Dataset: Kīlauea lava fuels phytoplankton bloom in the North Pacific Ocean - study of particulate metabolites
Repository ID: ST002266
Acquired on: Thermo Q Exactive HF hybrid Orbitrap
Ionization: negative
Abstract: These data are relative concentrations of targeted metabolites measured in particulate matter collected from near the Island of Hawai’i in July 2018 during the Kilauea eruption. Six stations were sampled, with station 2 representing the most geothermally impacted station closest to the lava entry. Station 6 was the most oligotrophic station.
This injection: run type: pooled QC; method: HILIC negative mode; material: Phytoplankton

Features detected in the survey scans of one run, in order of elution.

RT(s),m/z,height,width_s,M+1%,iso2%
1229,134.0351,1.3e5,54,-,-
1229,190.9183,9.3e4,16,-,-
1229,91.0290,2.7e5,7,-,-
1229,194.9055,7.4e4,26,-,-
1229,111.0189,6.9e4,15,-,-
1230,264.9433,1.1e5,51,-,-
1231,66.0086,1.7e5,12,-,-
1231,136.0508,1.3e5,20,-,-
1231,328.9061,1.3e5,6,-,-
1231,134.9597,1.3e5,33,-,-
1231,123.0554,1.1e5,11,-,-
1231,60.9667,1.0e5,13,-,-
1232,60.9474,2.2e5,14,-,-
1232,61.0170,2.1e5,9,-,-
1232,60.9789,9.6e4,8,-,-
1232,89.0233,8.2e4,21,-,-
1234,143.1069,1.9e5,206,-,-
1234,107.0241,1.2e5,14,-,-
1234,82.0399,9.1e4,15,-,-
1234,138.0188,9.0e4,7,-,-
1235,249.9707,1.0e5,28,-,-
1236,145.0511,2.9e5,16,-,-
1236,214.0807,2.1e5,24,-,-
1236,122.0349,1.8e5,29,-,-
1236,81.0447,1.4e5,20,-,-
1236,163.0618,1.3e5,21,-,-
1236,105.0447,8.4e4,20,-,-
1236,61.0103,7.8e4,8,-,-
1236,187.0618,6.3e4,7,-,-
1238,61.0027,1.5e5,6,-,-
1238,95.9791,1.4e5,16,-,-
1239,60.9748,1.1e5,12,-,-
1240,228.0701,8.8e4,20,-,-
1240,354.8821,8.2e4,8,-,-
1240,190.9184,8.0e4,6,-,-
1241,82.0287,1.8e5,19,-,-
1241,164.9388,1.1e5,69,-,-
1241,150.0666,7.3e4,11,-,-
1241,133.0511,5.9e4,9,-,-
1242,61.0170,2.0e5,37,-,-
1242,60.9668,1.2e5,25,-,-
1243,60.9567,2.1e5,21,-,-
1243,61.0038,1.2e5,7,-,-
1243,250.9630,7.3e4,15,-,-
1244,107.0241,9.3e4,6,-,-
1244,117.9277,7.4e4,50,-,-
1244,313.3982,5.5e4,16,-,-
1245,283.6296,6.1e4,29,-,-
1247,237.1249,8.5e4,8,-,-
1250,214.0804,2.2e5,33,-,-
1250,190.9183,8.6e4,8,-,-
1250,312.8972,8.1e4,12,-,-
1250,348.8817,7.9e4,6,-,-
1251,172.9762,1.0e5,25,-,-
1251,310.8982,8.2e4,10,-,-
1252,61.0270,2.0e5,50,-,-
1252,135.9818,1.3e5,41,-,-
1252,157.0116,9.6e4,9,-,-
1252,283.6297,6.3e4,6,-,-
1252,125.8991,2.5e5,48,-,-
1252,103.9885,2.2e5,17,-,-
1253,121.0510,1.4e5,30,-,-
1253,129.0547,8.7e4,9,-,-
1253,560.8767,8.1e4,17,-,-
1253,171.1384,6.5e4,17,-,-
1254,92.9588,6.6e4,7,-,-
1254,87.0076,6.2e4,13,-,-
1255,130.9827,1.9e5,46,-,-
1255,99.9247,7.2e4,19,-,-
1256,136.0508,1.6e5,20,-,-
1256,222.9299,1.1e5,70,-,-
1256,249.9707,8.5e4,18,-,-
1257,228.0700,8.6e4,13,-,-
1258,264.9434,1.0e5,21,-,-
1258,150.0665,9.3e4,15,-,-
1259,193.9729,1.0e5,35,-,-
1261,92.0243,2.2e5,17,-,-
1261,82.0287,1.9e5,23,-,-
1261,60.9474,1.9e5,28,-,-
1261,130.0401,1.3e5,12,-,-
1261,124.0508,8.8e4,14,-,-
1261,111.0189,8.3e4,16,-,-
1262,140.9647,1.3e5,80,-,-
1262,107.9331,1.2e5,39,-,-
1262,129.0911,7.9e4,26,-,-
1262,283.6296,7.1e4,21,-,-
1262,214.8327,6.5e4,8,-,-
1263,145.0511,2.9e5,6,-,-
1263,131.0354,2.5e5,12,-,-
1263,120.0557,2.1e5,12,-,-
1263,148.0508,1.9e5,15,-,-
1263,105.0447,1.4e5,21,-,-
1263,95.0240,1.2e5,14,-,-
1263,118.0401,1.2e5,14,-,-
1263,171.0670,1.1e5,12,-,-
1263,107.0240,1.1e5,17,-,-
1263,199.1701,6.1e4,6,-,-
1263,125.0347,6.1e4,7,-,-
1264,61.0093,1.2e5,26,-,-
1264,186.9329,8.0e4,12,-,-
1264,165.0186,6.1e4,11,-,-
1265,184.9375,1.8e5,33,-,-
1265,136.9476,9.5e4,29,-,-
1266,118.9653,2.1e5,131,-,-
1266,60.9735,1.2e5,7,-,-
1267,191.9753,2.4e5,350,-,-
1267,312.3978,8.1e4,12,-,-
1268,61.0038,1.4e5,14,-,-
1268,136.9785,6.5e4,11,-,-
1269,134.9597,9.7e4,15,-,-
1269,148.1124,7.7e4,6,-,-
1269,263.9121,7.5e4,16,-,-
1269,311.8975,6.9e4,23,-,-
1270,105.9349,2.2e5,31,-,-
1270,139.9373,1.6e5,35,-,-
1270,226.8741,8.6e4,8,-,-
1270,138.9135,7.4e4,7,-,-
1271,111.9364,1.0e5,39,-,-
1272,95.9791,1.1e5,35,-,-
1272,172.9763,8.8e4,17,-,-
1272,163.0620,8.4e4,4,-,-
1272,130.0402,8.1e4,10,-,-
1273,131.0354,1.2e5,10,-,-
1273,190.9183,7.6e4,27,-,-
1275,161.9794,1.1e5,36,-,-
1275,194.9055,6.8e4,7,-,-
1275,249.9707,7.1e4,8,-,-
1276,130.9827,1.7e5,21,-,-
1276,224.8777,1.7e5,29,-,-
1276,122.0350,1.4e5,8,-,-
1276,207.9531,1.2e5,23,-,-
1276,228.0700,9.1e4,11,-,-
1277,150.9586,1.6e5,57,-,-
1277,171.1385,7.9e4,10,-,-
1277,237.1247,7.2e4,5,-,-
1277,199.1700,7.0e4,8,-,-
1278,60.9794,1.4e5,20,-,-
1278,99.9246,6.4e4,8,-,-
1279,109.9410,2.2e5,37,-,-
1279,227.7027,1.5e5,62,-,-
1279,264.9432,9.2e4,14,-,-
1279,214.8324,6.1e4,13,-,-
1281,156.9424,5.8e4,6,-,-
1282,227.7068,1.2e5,5,-,-
1283,214.0812,2.0e5,16,-,-
1283,60.9740,1.2e5,13,-,-
1284,63.9996,9.3e4,6,-,-
1284,212.8342,7.6e4,7,-,-
1286,312.8972,1.2e5,32,-,-
1287,127.8964,8.8e4,14,-,-
1287,237.1248,7.7e4,6,-,-
1287,61.0271,1.8e5,26,-,-
1287,60.9787,8.7e4,6,-,-
1287,250.9232,6.5e4,8,-,-
1288,60.9474,1.8e5,10,-,-
1288,61.0169,1.7e5,6,-,-
1288,61.0359,1.5e5,9,-,-
1288,60.9667,1.4e5,4,-,-
1289,270.0663,1.2e5,6,-,-
1289,129.0547,1.1e5,6,-,-
1289,218.9697,8.4e4,23,-,-
1290,174.9406,9.9e4,7,-,-
1292,101.0233,2.2e5,4,-,-
1292,152.0346,1.5e5,3,-,-
1292,80.0125,1.3e5,4,-,-
